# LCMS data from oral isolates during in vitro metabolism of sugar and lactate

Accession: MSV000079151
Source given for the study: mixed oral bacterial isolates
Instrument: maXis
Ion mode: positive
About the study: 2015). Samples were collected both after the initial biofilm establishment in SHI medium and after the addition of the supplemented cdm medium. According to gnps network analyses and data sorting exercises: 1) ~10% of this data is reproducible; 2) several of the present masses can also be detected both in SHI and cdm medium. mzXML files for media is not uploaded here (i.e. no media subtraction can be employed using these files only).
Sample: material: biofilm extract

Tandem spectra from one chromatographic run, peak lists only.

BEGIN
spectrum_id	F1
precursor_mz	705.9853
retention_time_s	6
362.704 (12.8)
399.441 (13.7)
424.400 (9.1)
558.953 (9.5)
563.007 (11.4)
574.984 (9.7)
582.049 (13.9)
592.123 (10.4)
602.018 (18.1)
644.006 (100.0)
645.011 (31.1)
657.930 (10.2)
694.473 (14.8)
705.979 (24.4)
END

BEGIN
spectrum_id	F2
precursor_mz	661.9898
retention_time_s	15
178.002 (6.5)
242.056 (7.5)
329.774 (5.3)
329.893 (5.9)
329.943 (7.3)
376.975 (7.9)
438.837 (5.5)
441.225 (5.7)
490.984 (6.7)
548.939 (5.0)
557.101 (6.7)
658.992 (9.0)
659.983 (100.0)
661.985 (20.3)
END

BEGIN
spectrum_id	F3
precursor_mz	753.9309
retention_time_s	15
130.159 (7.5)
132.905 (100.0)
137.033 (9.9)
158.958 (9.3)
226.947 (8.6)
242.992 (9.5)
345.075 (8.7)
455.969 (8.1)
566.943 (8.2)
602.012 (11.9)
665.784 (9.6)
705.964 (15.7)
707.975 (8.1)
724.025 (10.5)
END

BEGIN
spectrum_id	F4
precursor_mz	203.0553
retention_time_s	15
101.951 (9.6)
110.970 (10.4)
128.953 (9.6)
131.000 (12.3)
135.030 (12.5)
135.904 (9.3)
142.038 (11.9)
142.929 (9.8)
149.007 (12.5)
156.036 (11.9)
158.983 (9.6)
162.032 (12.1)
199.003 (11.7)
203.052 (100.0)
END

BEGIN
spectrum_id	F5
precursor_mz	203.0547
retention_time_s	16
97.003 (8.6)
111.016 (8.0)
112.030 (16.4)
112.989 (9.5)
133.030 (9.2)
134.954 (8.0)
138.024 (8.8)
144.994 (10.0)
147.034 (9.2)
156.036 (32.3)
165.041 (8.6)
177.973 (8.3)
184.099 (9.1)
203.053 (100.0)
END

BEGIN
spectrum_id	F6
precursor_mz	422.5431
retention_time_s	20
110.972 (96.2)
241.073 (85.0)
241.945 (91.3)
243.029 (76.3)
247.020 (90.0)
256.101 (86.2)
283.033 (78.8)
289.153 (78.8)
312.081 (87.5)
339.061 (78.8)
359.440 (80.0)
381.968 (82.5)
393.966 (100.0)
403.028 (96.2)
END

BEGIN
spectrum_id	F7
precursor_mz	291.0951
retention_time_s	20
155.053 (100.0)
157.032 (12.2)
158.031 (11.8)
164.920 (12.9)
181.117 (11.2)
189.046 (16.8)
193.995 (11.0)
199.048 (12.9)
214.919 (11.2)
217.145 (14.9)
244.922 (11.4)
247.057 (12.0)
261.035 (19.2)
268.943 (11.6)
END

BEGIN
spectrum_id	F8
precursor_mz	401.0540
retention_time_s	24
135.003 (25.4)
156.981 (13.7)
159.026 (46.8)
162.998 (30.4)
181.008 (100.0)
183.015 (14.6)
217.007 (14.8)
235.018 (19.0)
244.996 (13.2)
263.013 (63.5)
264.016 (11.1)
275.006 (14.5)
281.024 (58.2)
282.027 (20.3)
END

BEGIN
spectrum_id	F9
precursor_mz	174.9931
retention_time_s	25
102.023 (53.1)
110.975 (100.0)
115.027 (54.0)
118.065 (64.8)
128.148 (52.3)
128.983 (50.4)
129.016 (61.3)
130.067 (52.3)
133.051 (57.7)
135.060 (71.2)
156.983 (74.7)
159.026 (56.8)
166.097 (62.2)
174.990 (91.9)
END

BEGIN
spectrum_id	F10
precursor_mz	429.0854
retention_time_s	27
110.982 (13.3)
128.982 (11.4)
138.969 (19.5)
156.980 (87.0)
174.991 (62.7)
189.955 (17.5)
193.003 (27.3)
234.084 (18.1)
275.006 (100.0)
276.009 (12.3)
293.019 (61.1)
311.057 (20.8)
312.050 (13.3)
329.068 (15.8)
END

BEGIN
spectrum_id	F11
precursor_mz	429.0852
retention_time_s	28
138.970 (10.3)
156.980 (84.0)
159.025 (9.0)
174.990 (63.1)
193.001 (53.3)
194.003 (12.1)
229.047 (19.0)
275.006 (100.0)
276.009 (10.3)
293.016 (42.9)
294.029 (11.2)
311.054 (32.1)
329.068 (28.7)
330.963 (9.8)
END

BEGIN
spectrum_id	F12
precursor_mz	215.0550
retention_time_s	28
95.024 (13.7)
110.977 (16.3)
127.084 (25.0)
128.984 (13.7)
155.081 (48.5)
156.051 (13.5)
156.980 (33.6)
174.992 (72.1)
183.015 (20.6)
191.129 (16.8)
193.006 (20.1)
197.094 (44.0)
199.008 (13.5)
215.054 (100.0)
END

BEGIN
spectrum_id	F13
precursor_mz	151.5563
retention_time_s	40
98.977 (4.6)
108.964 (4.7)
111.014 (4.6)
120.082 (8.1)
122.100 (4.7)
130.054 (4.5)
134.096 (41.8)
134.120 (4.1)
135.028 (4.5)
135.104 (100.0)
135.158 (5.9)
136.108 (7.6)
137.112 (5.4)
148.110 (9.3)
END

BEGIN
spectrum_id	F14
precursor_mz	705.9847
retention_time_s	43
125.987 (11.3)
302.176 (10.4)
321.942 (9.2)
325.181 (9.2)
361.011 (10.6)
455.987 (9.0)
531.945 (9.5)
539.504 (10.1)
541.985 (9.5)
602.020 (20.8)
622.026 (9.3)
644.010 (100.0)
645.019 (14.9)
705.976 (31.2)
END

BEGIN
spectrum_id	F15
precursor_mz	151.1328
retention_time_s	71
106.065 (4.7)
116.928 (4.9)
120.079 (8.5)
128.019 (6.1)
132.003 (9.8)
133.005 (4.8)
133.065 (5.6)
133.088 (5.1)
133.950 (5.1)
134.096 (28.5)
135.103 (100.0)
136.107 (19.9)
138.093 (5.9)
151.130 (27.0)
END

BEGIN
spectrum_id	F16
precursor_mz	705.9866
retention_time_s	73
272.985 (9.5)
310.196 (10.1)
318.047 (7.4)
373.059 (8.8)
429.029 (9.8)
481.050 (7.9)
482.955 (7.3)
563.970 (7.6)
602.017 (24.1)
630.018 (7.3)
644.008 (100.0)
645.011 (17.2)
685.971 (7.3)
689.990 (7.6)
END

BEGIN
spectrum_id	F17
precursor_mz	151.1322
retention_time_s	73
88.969 (9.8)
104.052 (8.0)
119.045 (8.4)
119.073 (10.1)
122.095 (16.4)
132.004 (16.7)
134.024 (8.4)
134.044 (9.3)
134.096 (79.1)
135.104 (100.0)
136.106 (15.1)
138.088 (8.9)
140.039 (9.2)
151.131 (60.6)
END

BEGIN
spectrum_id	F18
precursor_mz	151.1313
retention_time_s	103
107.073 (6.2)
112.991 (4.7)
120.081 (11.9)
121.027 (9.5)
121.086 (4.0)
124.016 (4.6)
126.039 (6.0)
132.005 (4.6)
134.097 (36.6)
135.079 (5.3)
135.103 (100.0)
136.108 (13.3)
140.039 (6.2)
151.131 (18.1)
END

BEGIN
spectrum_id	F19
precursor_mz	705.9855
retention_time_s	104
243.049 (7.4)
319.984 (8.0)
366.019 (11.1)
524.289 (7.1)
604.775 (7.2)
622.035 (12.4)
632.863 (8.3)
644.009 (100.0)
644.203 (10.0)
645.004 (20.4)
645.193 (8.4)
657.985 (7.1)
689.953 (10.5)
705.975 (22.7)
END

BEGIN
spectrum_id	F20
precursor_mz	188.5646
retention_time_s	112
101.965 (18.4)
113.962 (12.0)
117.004 (14.6)
149.126 (14.1)
150.042 (25.3)
155.010 (13.0)
159.043 (23.3)
163.941 (19.5)
165.019 (17.1)
168.048 (29.8)
174.909 (13.1)
177.054 (100.0)
181.980 (12.4)
184.118 (13.0)
END

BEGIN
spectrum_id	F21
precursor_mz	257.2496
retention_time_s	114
107.051 (26.7)
143.999 (14.5)
163.148 (15.4)
167.148 (15.2)
188.002 (14.5)
197.128 (30.8)
219.111 (100.0)
234.109 (61.1)
235.194 (16.6)
237.118 (15.4)
237.931 (15.9)
243.116 (26.2)
246.120 (19.5)
257.246 (33.6)
END

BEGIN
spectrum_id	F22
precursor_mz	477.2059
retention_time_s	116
235.075 (19.2)
253.083 (33.3)
271.096 (24.3)
280.092 (13.2)
281.079 (57.9)
283.105 (85.2)
284.105 (12.7)
289.111 (22.2)
299.091 (100.0)
300.098 (12.1)
317.101 (73.9)
318.102 (10.2)
456.550 (10.1)
477.200 (34.1)
END

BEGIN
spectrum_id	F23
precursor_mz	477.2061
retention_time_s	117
235.075 (6.2)
253.084 (9.0)
254.087 (6.6)
271.098 (17.3)
280.099 (10.6)
281.080 (28.9)
282.084 (7.5)
283.105 (100.0)
284.108 (16.1)
289.107 (11.8)
299.091 (47.6)
300.093 (15.5)
317.101 (39.4)
477.202 (19.4)
END

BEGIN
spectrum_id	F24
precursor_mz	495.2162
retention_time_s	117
150.962 (14.5)
209.001 (17.0)
253.077 (29.3)
271.095 (33.9)
272.104 (25.2)
281.079 (49.5)
289.106 (30.1)
299.090 (100.0)
315.062 (34.7)
316.069 (25.4)
317.100 (73.0)
447.163 (16.6)
477.199 (40.8)
478.202 (26.4)
END

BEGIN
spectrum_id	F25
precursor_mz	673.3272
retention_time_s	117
235.073 (6.0)
253.085 (7.9)
271.094 (8.7)
281.080 (44.6)
282.084 (11.2)
289.105 (8.4)
299.090 (100.0)
300.095 (8.6)
317.101 (71.8)
318.106 (11.3)
477.200 (60.5)
478.201 (20.1)
495.210 (55.8)
496.214 (16.3)
END

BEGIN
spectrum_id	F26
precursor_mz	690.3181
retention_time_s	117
271.057 (18.0)
289.105 (12.7)
297.053 (23.0)
298.072 (25.4)
315.067 (31.9)
316.079 (47.8)
334.091 (100.0)
335.091 (23.0)
336.093 (11.6)
465.176 (23.6)
493.173 (45.8)
494.189 (46.4)
495.186 (27.0)
512.201 (92.9)
END

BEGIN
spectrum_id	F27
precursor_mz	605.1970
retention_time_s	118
261.124 (20.1)
280.096 (100.0)
299.068 (38.3)
317.080 (58.1)
318.083 (9.3)
319.081 (9.4)
335.092 (52.6)
336.094 (14.9)
345.077 (19.9)
346.078 (23.4)
363.087 (23.5)
410.154 (15.4)
410.655 (11.5)
559.178 (12.4)
END

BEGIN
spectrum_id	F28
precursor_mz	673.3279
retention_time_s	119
235.075 (8.2)
253.087 (8.3)
271.096 (5.6)
280.095 (18.2)
281.080 (63.6)
299.091 (100.0)
300.095 (17.6)
317.102 (78.4)
318.106 (7.1)
410.152 (8.4)
477.202 (66.8)
478.205 (25.6)
495.210 (71.5)
496.212 (18.7)
END

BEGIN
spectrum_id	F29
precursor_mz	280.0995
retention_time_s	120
123.969 (36.6)
136.075 (77.9)
149.023 (40.1)
150.054 (40.7)
154.079 (38.9)
197.130 (38.9)
198.066 (37.2)
207.062 (40.1)
211.025 (55.8)
223.002 (39.5)
236.117 (46.5)
238.118 (38.9)
261.124 (98.8)
262.126 (100.0)
END

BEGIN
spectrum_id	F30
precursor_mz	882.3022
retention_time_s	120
313.211 (16.5)
317.083 (13.8)
333.056 (39.2)
335.088 (30.0)
337.049 (15.1)
361.045 (44.7)
362.062 (42.1)
380.075 (100.0)
381.080 (25.8)
512.198 (19.2)
575.166 (18.9)
622.174 (84.7)
623.182 (16.5)
687.428 (23.5)
END

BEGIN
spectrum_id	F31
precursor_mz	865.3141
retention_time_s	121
299.072 (34.8)
300.068 (12.0)
317.079 (55.0)
318.080 (12.2)
335.092 (58.5)
343.065 (8.2)
345.073 (100.0)
346.080 (24.7)
363.085 (81.7)
364.091 (37.8)
559.189 (28.9)
605.192 (91.1)
606.194 (34.1)
607.200 (8.3)
END

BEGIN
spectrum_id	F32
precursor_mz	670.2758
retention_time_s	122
261.125 (11.7)
280.095 (100.0)
301.118 (10.5)
317.102 (8.1)
337.048 (7.7)
409.293 (8.6)
410.154 (64.0)
410.656 (36.8)
411.155 (12.5)
413.268 (11.5)
477.206 (14.0)
540.215 (11.9)
540.706 (8.6)
622.031 (7.3)
END

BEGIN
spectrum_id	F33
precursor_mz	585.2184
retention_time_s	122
261.119 (32.2)
280.093 (56.4)
305.095 (36.2)
323.097 (26.2)
325.094 (77.7)
329.103 (22.1)
335.092 (67.9)
341.108 (33.3)
343.099 (49.6)
344.108 (32.2)
371.110 (43.1)
565.207 (71.1)
566.209 (24.8)
583.210 (100.0)
END

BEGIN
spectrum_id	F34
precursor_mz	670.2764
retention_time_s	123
217.136 (8.9)
261.127 (13.2)
280.095 (89.4)
281.100 (10.6)
282.094 (12.6)
301.135 (7.9)
410.154 (100.0)
410.652 (26.8)
411.156 (13.3)
412.149 (7.0)
413.263 (23.1)
540.205 (10.1)
622.031 (14.0)
625.237 (6.6)
END

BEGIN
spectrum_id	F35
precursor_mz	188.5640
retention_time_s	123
101.929 (8.9)
107.049 (32.4)
128.049 (9.2)
130.927 (9.0)
133.044 (8.8)
136.040 (12.8)
145.926 (13.0)
146.055 (25.5)
150.038 (39.5)
158.034 (9.1)
159.043 (33.3)
165.029 (14.2)
168.049 (67.1)
177.054 (100.0)
END

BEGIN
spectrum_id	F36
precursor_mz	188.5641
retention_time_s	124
100.957 (5.6)
107.049 (26.9)
131.032 (6.9)
132.038 (5.5)
142.998 (6.4)
146.053 (11.1)
150.038 (11.8)
159.042 (18.7)
164.036 (6.5)
165.031 (9.0)
168.009 (5.6)
168.048 (44.9)
177.054 (100.0)
178.059 (6.4)
END

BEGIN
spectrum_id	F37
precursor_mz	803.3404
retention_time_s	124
192.946 (14.0)
261.125 (12.5)
283.105 (100.0)
284.106 (23.7)
341.094 (12.3)
345.067 (13.2)
410.164 (25.3)
541.142 (13.0)
541.207 (14.8)
543.223 (17.1)
544.634 (13.6)
605.190 (12.8)
640.572 (13.4)
707.006 (13.4)
END

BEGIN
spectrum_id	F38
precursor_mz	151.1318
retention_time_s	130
94.064 (10.7)
103.865 (6.4)
107.061 (9.8)
110.005 (9.9)
111.005 (6.5)
120.081 (23.0)
128.024 (11.6)
132.006 (20.7)
134.096 (64.0)
135.000 (9.0)
135.103 (100.0)
136.107 (19.7)
140.041 (12.7)
151.128 (50.0)
END

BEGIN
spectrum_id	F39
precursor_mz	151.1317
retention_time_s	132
110.007 (6.5)
117.068 (7.0)
118.964 (7.3)
120.079 (19.0)
121.027 (7.2)
128.985 (7.0)
132.004 (10.5)
134.096 (26.4)
134.121 (6.6)
135.000 (6.9)
135.104 (100.0)
136.104 (10.3)
146.998 (6.9)
151.129 (15.3)
END

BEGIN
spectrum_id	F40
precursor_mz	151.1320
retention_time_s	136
97.991 (8.8)
107.072 (9.3)
121.064 (7.5)
121.086 (7.5)
122.095 (7.7)
124.011 (8.2)
132.004 (9.9)
134.095 (66.3)
135.103 (100.0)
136.107 (13.5)
137.071 (8.2)
137.108 (10.1)
149.119 (8.2)
151.132 (45.7)
END

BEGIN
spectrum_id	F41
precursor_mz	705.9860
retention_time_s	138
204.971 (11.9)
415.953 (14.0)
517.993 (11.7)
540.008 (12.6)
542.031 (15.3)
560.101 (13.6)
582.015 (17.0)
602.025 (12.4)
602.130 (13.6)
622.060 (16.4)
644.005 (100.0)
645.020 (35.2)
646.974 (12.4)
705.980 (41.5)
END

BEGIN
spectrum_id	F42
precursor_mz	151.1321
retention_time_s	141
104.007 (6.0)
111.007 (5.4)
115.053 (5.2)
120.080 (4.9)
122.095 (5.9)
124.014 (6.3)
124.065 (5.9)
132.001 (7.2)
133.092 (6.3)
134.096 (37.7)
135.105 (100.0)
136.107 (12.6)
145.971 (6.9)
151.130 (24.5)
END

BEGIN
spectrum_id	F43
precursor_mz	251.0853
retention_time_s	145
108.027 (8.1)
125.071 (7.8)
136.970 (8.1)
174.062 (8.3)
178.913 (9.1)
185.923 (10.8)
190.085 (9.2)
201.007 (9.1)
208.120 (9.4)
228.946 (8.3)
228.952 (8.0)
234.079 (8.1)
249.126 (10.4)
251.082 (100.0)
END

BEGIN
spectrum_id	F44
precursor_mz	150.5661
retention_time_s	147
104.009 (6.4)
105.030 (6.1)
110.007 (5.1)
121.086 (8.2)
130.968 (7.5)
132.001 (20.4)
134.096 (67.8)
134.141 (5.8)
135.104 (100.0)
135.148 (5.5)
136.109 (6.3)
137.017 (5.8)
137.112 (6.2)
141.986 (5.6)
END

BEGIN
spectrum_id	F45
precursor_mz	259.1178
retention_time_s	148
107.026 (5.8)
117.088 (5.3)
128.064 (6.3)
149.000 (5.9)
164.948 (8.6)
181.041 (5.6)
182.085 (5.6)
190.035 (5.5)
201.111 (5.8)
214.948 (5.6)
238.235 (6.4)
247.085 (6.1)
257.245 (11.4)
259.114 (100.0)
END

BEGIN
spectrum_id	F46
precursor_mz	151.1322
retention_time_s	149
105.055 (7.4)
109.099 (8.0)
124.014 (7.6)
128.987 (9.4)
129.075 (8.6)
132.005 (13.9)
132.072 (7.7)
133.005 (7.7)
134.097 (31.2)
135.104 (100.0)
138.051 (9.7)
139.044 (9.8)
147.046 (10.7)
151.131 (27.5)
END

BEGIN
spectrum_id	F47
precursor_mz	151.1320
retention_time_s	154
88.894 (7.2)
90.978 (9.1)
100.991 (8.1)
108.079 (10.3)
110.975 (8.2)
118.063 (7.8)
120.081 (16.8)
121.088 (8.8)
132.003 (14.9)
134.097 (50.5)
135.105 (100.0)
136.108 (19.4)
149.109 (8.9)
151.130 (38.5)
END

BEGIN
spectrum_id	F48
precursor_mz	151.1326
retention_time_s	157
106.063 (3.2)
108.081 (4.4)
110.976 (3.5)
112.951 (3.0)
115.023 (4.7)
118.061 (4.1)
120.080 (8.1)
132.004 (3.3)
133.088 (3.8)
134.097 (21.5)
134.940 (6.9)
135.104 (100.0)
136.106 (5.3)
151.131 (21.9)
END

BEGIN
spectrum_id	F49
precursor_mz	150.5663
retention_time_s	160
105.072 (4.2)
106.065 (5.5)
110.010 (6.1)
112.037 (7.4)
120.085 (5.6)
122.100 (5.2)
126.022 (5.4)
128.035 (4.4)
132.000 (4.3)
134.005 (5.2)
134.097 (45.1)
135.104 (100.0)
136.110 (6.8)
137.043 (6.2)
END

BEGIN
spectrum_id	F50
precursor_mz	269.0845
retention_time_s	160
125.072 (14.6)
137.047 (22.4)
181.062 (15.0)
181.097 (100.0)
219.040 (18.1)
235.092 (16.1)
237.054 (17.4)
242.084 (15.4)
244.098 (25.2)
248.074 (21.4)
255.067 (25.6)
257.078 (65.1)
267.048 (25.2)
267.161 (15.0)
END

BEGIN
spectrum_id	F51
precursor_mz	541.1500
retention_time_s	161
237.055 (29.6)
255.063 (21.0)
267.048 (48.3)
285.059 (79.5)
286.058 (17.7)
303.069 (98.9)
304.073 (22.3)
313.050 (55.0)
314.056 (15.2)
331.062 (73.9)
332.066 (19.6)
495.139 (100.0)
496.140 (51.8)
497.137 (37.8)
END

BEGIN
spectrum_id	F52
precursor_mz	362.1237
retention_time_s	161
125.071 (7.7)
181.097 (100.0)
182.099 (11.4)
229.101 (13.0)
233.074 (8.0)
237.053 (15.4)
248.071 (34.2)
255.059 (10.6)
257.078 (83.4)
258.076 (12.9)
267.043 (14.2)
285.056 (20.5)
303.066 (17.1)
362.119 (10.4)
END

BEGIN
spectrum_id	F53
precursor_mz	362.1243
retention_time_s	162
135.005 (11.7)
181.095 (86.5)
182.101 (11.1)
229.103 (11.9)
237.054 (23.8)
248.076 (29.2)
257.079 (100.0)
258.083 (20.5)
267.048 (11.8)
273.068 (13.3)
285.057 (18.3)
291.082 (11.2)
303.068 (21.3)
333.076 (13.0)
END

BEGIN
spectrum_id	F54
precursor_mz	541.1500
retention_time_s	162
237.054 (26.0)
255.066 (36.2)
267.046 (62.5)
268.052 (19.1)
285.056 (66.8)
286.071 (16.3)
303.067 (100.0)
304.068 (35.8)
311.035 (15.2)
313.052 (28.2)
331.063 (81.8)
332.065 (23.9)
495.139 (69.9)
496.141 (38.4)
END

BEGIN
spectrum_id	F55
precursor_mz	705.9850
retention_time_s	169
205.022 (9.2)
283.981 (12.2)
327.036 (9.9)
329.950 (8.5)
470.454 (9.9)
575.962 (11.2)
599.964 (8.5)
602.020 (14.3)
637.945 (9.7)
644.007 (100.0)
645.013 (17.7)
647.273 (9.2)
665.978 (8.5)
705.980 (18.0)
END

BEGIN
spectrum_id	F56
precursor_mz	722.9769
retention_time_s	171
138.086 (14.0)
215.964 (10.5)
289.989 (10.1)
348.983 (10.3)
404.144 (9.5)
509.998 (12.0)
533.981 (9.0)
580.926 (9.7)
622.036 (14.0)
633.665 (15.1)
644.008 (100.0)
645.010 (28.8)
682.958 (11.0)
722.984 (9.0)
END

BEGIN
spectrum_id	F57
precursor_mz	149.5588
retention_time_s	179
98.035 (6.4)
107.074 (5.9)
108.081 (6.0)
109.051 (6.4)
110.973 (5.4)
123.104 (6.3)
129.044 (6.4)
130.065 (6.5)
132.005 (10.0)
134.097 (31.6)
135.103 (100.0)
136.108 (9.1)
138.051 (7.3)
146.027 (7.4)
END

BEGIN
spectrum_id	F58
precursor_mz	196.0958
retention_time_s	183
94.029 (51.8)
120.081 (100.0)
121.035 (65.2)
124.118 (58.1)
131.004 (52.7)
135.093 (58.9)
153.038 (75.9)
154.067 (61.6)
156.967 (55.4)
168.049 (75.0)
175.085 (60.7)
176.106 (53.6)
183.090 (53.6)
196.094 (80.4)
END

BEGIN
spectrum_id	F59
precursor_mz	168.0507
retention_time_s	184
91.052 (37.5)
105.967 (28.5)
115.056 (31.5)
117.049 (26.5)
123.082 (35.0)
125.986 (26.5)
128.042 (30.5)
128.983 (28.0)
130.063 (30.5)
141.063 (33.0)
142.059 (27.5)
143.000 (28.0)
147.058 (32.5)
168.047 (100.0)
END

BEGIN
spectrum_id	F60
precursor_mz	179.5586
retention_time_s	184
117.055 (29.1)
129.046 (17.0)
130.063 (16.5)
132.003 (30.7)
132.045 (17.0)
137.052 (18.8)
159.045 (56.5)
159.086 (20.5)
162.970 (20.7)
166.020 (33.0)
168.048 (69.5)
170.091 (23.3)
176.034 (20.2)
177.052 (100.0)
END

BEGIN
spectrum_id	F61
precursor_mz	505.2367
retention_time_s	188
249.092 (20.3)
267.100 (20.4)
268.106 (9.8)
285.115 (37.5)
295.097 (43.2)
296.102 (7.8)
303.123 (29.2)
304.126 (9.1)
313.106 (100.0)
314.108 (7.7)
331.117 (81.6)
333.122 (14.2)
489.254 (9.2)
505.230 (47.9)
END

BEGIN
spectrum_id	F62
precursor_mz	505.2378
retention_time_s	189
193.130 (5.8)
249.092 (14.6)
267.102 (30.6)
285.111 (31.7)
295.095 (40.7)
296.101 (8.6)
303.122 (30.7)
313.106 (100.0)
314.110 (17.7)
315.135 (7.6)
331.118 (75.5)
332.123 (8.9)
433.171 (7.6)
505.233 (39.0)
END

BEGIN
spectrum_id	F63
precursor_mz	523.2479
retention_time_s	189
165.138 (23.6)
249.092 (23.8)
267.077 (27.7)
267.104 (32.7)
285.108 (42.2)
295.100 (38.5)
303.124 (37.7)
311.064 (30.5)
313.106 (100.0)
329.077 (45.7)
331.117 (92.4)
332.128 (30.9)
493.206 (62.5)
505.229 (86.0)
END

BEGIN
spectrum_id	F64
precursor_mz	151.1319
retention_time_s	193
106.065 (5.4)
110.008 (10.4)
110.039 (6.2)
113.006 (7.2)
120.079 (11.3)
122.021 (6.1)
122.093 (6.3)
123.043 (6.6)
132.003 (8.9)
134.095 (36.7)
135.105 (100.0)
137.071 (6.0)
149.126 (6.4)
151.131 (26.9)
END

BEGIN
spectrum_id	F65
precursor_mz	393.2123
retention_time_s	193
193.996 (28.8)
199.143 (51.8)
307.129 (25.7)
307.988 (26.1)
310.157 (28.4)
311.153 (32.4)
329.076 (46.9)
331.089 (27.0)
338.992 (57.2)
348.994 (41.4)
351.022 (32.0)
360.014 (29.7)
373.159 (30.2)
393.211 (100.0)
END

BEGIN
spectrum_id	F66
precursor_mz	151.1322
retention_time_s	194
93.072 (6.3)
94.072 (7.1)
107.073 (6.6)
110.008 (7.0)
120.880 (6.5)
123.038 (6.6)
129.997 (8.6)
132.004 (6.5)
134.097 (20.3)
135.104 (100.0)
136.108 (34.3)
140.058 (8.1)
149.114 (7.5)
151.131 (32.7)
END

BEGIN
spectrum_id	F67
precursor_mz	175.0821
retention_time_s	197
96.995 (54.5)
117.023 (55.4)
132.002 (76.0)
132.084 (57.9)
133.062 (59.5)
134.056 (56.2)
138.044 (52.9)
143.060 (100.0)
152.063 (93.4)
153.073 (57.0)
156.960 (61.1)
161.068 (67.8)
165.143 (62.8)
173.078 (67.8)
END

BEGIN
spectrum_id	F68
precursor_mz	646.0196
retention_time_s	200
188.918 (6.2)
244.084 (9.1)
262.098 (6.2)
263.010 (5.7)
344.194 (7.8)
406.989 (5.3)
408.062 (5.3)
437.216 (6.5)
438.162 (5.7)
440.257 (10.0)
456.084 (5.6)
643.169 (5.5)
644.009 (100.0)
646.013 (7.0)
END

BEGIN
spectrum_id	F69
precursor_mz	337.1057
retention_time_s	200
211.148 (15.5)
249.088 (20.5)
267.102 (25.5)
285.112 (20.8)
295.095 (41.0)
296.097 (11.2)
297.126 (21.2)
303.124 (24.1)
313.107 (95.2)
314.111 (9.5)
331.117 (100.0)
332.118 (29.3)
333.116 (10.8)
337.107 (13.3)
END

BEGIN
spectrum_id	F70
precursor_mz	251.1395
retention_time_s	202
134.979 (12.8)
136.074 (26.7)
148.008 (13.5)
174.047 (14.8)
205.124 (17.0)
209.135 (13.7)
211.145 (100.0)
212.147 (21.1)
233.125 (31.8)
234.131 (13.0)
239.124 (13.0)
241.122 (15.5)
243.029 (13.7)
248.124 (42.2)
END

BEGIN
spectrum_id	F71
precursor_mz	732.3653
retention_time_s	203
285.081 (16.9)
305.084 (15.5)
312.084 (58.2)
329.075 (21.8)
330.096 (78.3)
333.077 (22.8)
348.108 (100.0)
493.211 (30.3)
521.201 (52.6)
522.220 (79.3)
523.215 (40.1)
525.202 (20.0)
540.234 (74.7)
541.237 (27.7)
END

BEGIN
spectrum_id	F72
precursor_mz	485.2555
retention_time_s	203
162.030 (13.8)
180.040 (10.6)
193.128 (8.2)
247.120 (9.7)
255.109 (17.2)
265.133 (12.8)
275.119 (12.1)
293.123 (39.3)
352.157 (18.1)
446.247 (10.5)
465.241 (16.8)
466.251 (9.4)
483.253 (55.5)
485.254 (100.0)
END

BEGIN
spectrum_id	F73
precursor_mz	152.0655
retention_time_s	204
120.079 (6.6)
121.084 (11.2)
127.082 (5.3)
132.005 (18.8)
132.084 (4.7)
133.095 (5.9)
134.095 (28.1)
135.105 (65.8)
136.107 (15.2)
142.007 (6.1)
149.118 (6.6)
150.019 (6.0)
150.128 (100.0)
152.064 (7.4)
END

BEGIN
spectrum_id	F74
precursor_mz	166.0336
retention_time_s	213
97.075 (14.7)
111.041 (12.1)
126.999 (13.4)
130.062 (21.8)
131.958 (13.0)
132.082 (11.7)
133.081 (13.6)
140.020 (12.5)
141.030 (14.0)
145.088 (14.3)
148.042 (12.1)
149.039 (12.1)
164.141 (21.4)
166.033 (100.0)
END

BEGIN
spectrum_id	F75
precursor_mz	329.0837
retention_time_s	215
169.004 (12.6)
177.024 (11.7)
231.065 (19.8)
283.073 (60.3)
284.074 (29.4)
286.285 (10.6)
301.085 (95.2)
302.088 (24.1)
303.085 (10.2)
319.045 (9.9)
319.095 (100.0)
327.104 (13.1)
327.230 (12.5)
329.079 (82.9)
END

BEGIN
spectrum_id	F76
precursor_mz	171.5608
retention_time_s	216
91.056 (16.9)
98.056 (13.4)
120.048 (18.3)
123.056 (10.2)
128.044 (12.1)
129.053 (29.5)
132.000 (20.0)
137.052 (16.9)
138.058 (18.5)
142.038 (10.5)
150.024 (11.6)
151.049 (9.7)
160.051 (100.0)
169.057 (51.9)
END

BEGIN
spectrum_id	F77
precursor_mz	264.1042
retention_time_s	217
120.042 (5.6)
120.081 (6.7)
138.057 (10.1)
151.050 (5.6)
169.054 (5.5)
190.057 (9.5)
203.021 (5.5)
208.069 (6.3)
217.078 (8.9)
219.091 (10.0)
228.081 (8.1)
245.127 (8.2)
262.102 (7.8)
264.102 (100.0)
END

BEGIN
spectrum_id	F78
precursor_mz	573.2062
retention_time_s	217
245.134 (16.1)
283.077 (34.7)
284.079 (28.9)
301.083 (60.2)
302.087 (33.1)
319.094 (38.7)
327.229 (17.2)
329.083 (100.0)
330.088 (17.9)
347.092 (61.8)
348.096 (25.2)
351.083 (16.8)
438.129 (16.3)
452.535 (17.7)
END

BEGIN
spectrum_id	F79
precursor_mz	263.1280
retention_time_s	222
110.056 (12.0)
119.049 (12.0)
127.887 (14.6)
145.098 (13.7)
148.093 (13.7)
154.068 (16.7)
170.064 (12.3)
177.089 (13.3)
188.076 (13.7)
203.972 (11.6)
209.038 (14.6)
221.078 (12.5)
261.116 (29.8)
263.125 (100.0)
END

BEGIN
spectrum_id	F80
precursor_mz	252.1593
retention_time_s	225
128.985 (8.9)
132.911 (7.4)
133.060 (10.6)
158.084 (7.5)
158.931 (7.8)
161.101 (6.9)
164.950 (8.7)
166.023 (7.8)
213.925 (7.4)
221.951 (9.4)
231.032 (7.0)
231.910 (7.3)
234.137 (7.0)
252.157 (100.0)
END

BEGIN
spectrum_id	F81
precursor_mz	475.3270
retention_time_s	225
130.065 (11.2)
178.935 (13.0)
183.113 (12.8)
193.051 (12.2)
233.083 (30.4)
235.090 (20.4)
245.129 (19.8)
267.110 (33.0)
288.838 (13.8)
295.098 (12.4)
452.554 (34.4)
453.057 (29.5)
454.542 (11.4)
475.326 (100.0)
END

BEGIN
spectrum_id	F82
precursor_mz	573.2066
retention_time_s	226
283.075 (70.9)
284.081 (6.3)
301.086 (100.0)
302.090 (19.3)
319.096 (57.9)
320.101 (11.8)
327.229 (6.2)
329.080 (92.0)
330.085 (13.1)
347.091 (55.8)
348.092 (9.5)
452.552 (4.6)
527.193 (21.1)
528.200 (7.2)
END

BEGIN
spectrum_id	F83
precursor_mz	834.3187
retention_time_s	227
299.045 (17.0)
301.085 (38.2)
317.057 (60.4)
319.095 (22.0)
345.053 (66.2)
346.068 (64.9)
347.055 (18.4)
364.081 (89.2)
365.086 (17.5)
543.165 (19.5)
545.170 (20.7)
590.189 (100.0)
591.193 (35.7)
606.174 (14.4)
END

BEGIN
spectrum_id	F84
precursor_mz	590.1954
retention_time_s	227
218.048 (29.1)
267.106 (18.7)
283.070 (16.6)
299.048 (58.0)
300.052 (31.4)
317.057 (100.0)
318.060 (23.4)
319.097 (34.6)
320.103 (18.2)
345.052 (84.8)
346.066 (32.6)
347.048 (26.8)
364.082 (57.0)
543.168 (33.6)
END

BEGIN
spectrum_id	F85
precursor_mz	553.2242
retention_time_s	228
227.118 (16.5)
245.127 (15.2)
289.091 (19.4)
306.121 (15.8)
307.100 (26.0)
308.111 (12.8)
309.096 (12.7)
309.107 (17.3)
325.114 (22.0)
327.110 (34.7)
371.109 (13.4)
533.207 (14.7)
551.222 (88.2)
553.217 (100.0)
END

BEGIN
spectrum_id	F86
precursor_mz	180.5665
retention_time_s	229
97.983 (10.8)
109.076 (10.2)
114.024 (10.8)
120.048 (11.2)
120.070 (10.8)
139.000 (9.9)
151.045 (26.7)
155.061 (17.0)
156.975 (10.8)
160.051 (100.0)
163.077 (11.4)
169.055 (62.4)
170.063 (12.0)
172.998 (10.0)
END

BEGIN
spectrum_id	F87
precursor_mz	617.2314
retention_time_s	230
301.083 (60.3)
329.958 (33.1)
331.955 (56.1)
377.017 (65.7)
391.978 (29.7)
393.971 (69.0)
395.959 (32.2)
413.974 (50.6)
415.972 (32.2)
455.986 (48.5)
475.984 (40.6)
477.984 (71.1)
536.970 (33.5)
540.006 (100.0)
END

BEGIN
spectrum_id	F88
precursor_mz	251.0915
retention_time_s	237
139.999 (12.1)
149.082 (15.9)
152.951 (10.5)
171.079 (12.3)
173.071 (10.9)
175.918 (13.9)
181.012 (10.1)
185.075 (11.5)
209.060 (12.1)
212.040 (10.7)
231.041 (12.5)
249.109 (55.1)
249.255 (10.5)
251.088 (100.0)
END

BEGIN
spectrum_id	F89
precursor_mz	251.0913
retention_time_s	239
115.034 (13.9)
162.975 (11.2)
168.145 (10.2)
175.079 (10.3)
179.137 (10.8)
181.929 (12.0)
191.063 (11.2)
200.102 (11.0)
203.052 (10.3)
212.898 (11.4)
230.968 (12.0)
232.086 (11.0)
249.105 (19.2)
251.088 (100.0)
END

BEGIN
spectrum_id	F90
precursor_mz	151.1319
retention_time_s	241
93.068 (5.4)
103.051 (6.0)
106.007 (7.5)
107.074 (6.1)
120.082 (11.6)
121.022 (5.1)
121.046 (6.3)
122.095 (6.9)
132.004 (6.8)
134.097 (23.3)
135.105 (100.0)
136.108 (18.3)
148.114 (5.1)
151.129 (17.4)
END

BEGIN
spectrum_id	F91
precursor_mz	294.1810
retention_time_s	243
130.074 (9.1)
136.080 (8.7)
168.969 (7.3)
189.158 (7.4)
202.168 (8.0)
237.002 (7.7)
247.085 (9.4)
249.001 (8.7)
249.051 (8.5)
258.076 (7.4)
260.936 (8.2)
267.929 (8.9)
292.091 (7.5)
294.179 (100.0)
END
